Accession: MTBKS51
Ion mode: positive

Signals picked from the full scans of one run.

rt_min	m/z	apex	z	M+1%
17.46	638.612	1.2e2	-	-
17.46	616.572	1.2e2	-	-
17.46	821.600	1.0e2	1	63
17.46	459.355	9.5e1	-	-
17.46	525.503	9.4e1	-	-
17.46	453.406	8.2e1	-	-
17.46	417.313	8.2e1	-	-
17.46	514.436	7.9e1	-	-
17.46	229.141	4.1e1	-	-
17.47	540.540	1.1e2	-	-
17.47	616.479	1.1e2	-	-
17.47	411.356	7.1e1	-	-
17.47	661.631	6.6e1	-	-
17.47	754.639	6.5e1	-	-
17.47	774.239	6.4e1	-	-
17.47	426.399	4.8e1	-	-
17.48	537.501	1.2e2	-	-
17.48	517.432	1.2e2	-	-
17.48	777.565	1.1e2	-	-
17.48	654.587	9.3e1	-	-
17.48	786.640	8.3e1	1	71
17.48	597.510	7.2e1	-	-
17.48	761.229	6.1e1	1	55
17.48	747.578	6.0e1	-	-
17.48	354.290	5.1e1	-	-
17.48	470.469	3.8e1	-	-
17.49	733.562	1.2e2	-	-
17.49	619.592	9.4e1	-	-
17.49	526.525	8.7e1	1	45
17.49	489.339	8.2e1	-	-
17.49	706.683	6.5e1	-	-
17.49	488.402	6.4e1	-	-
17.49	621.408	4.1e1	-	-
17.50	628.545	1.3e2	-	-
17.50	646.611	1.2e2	-	-
17.50	380.327	8.5e1	-	-
17.50	569.475	8.2e1	-	-
17.50	583.485	8.2e1	-	-
17.50	399.299	6.2e1	-	-
17.50	810.701	4.5e1	-	-
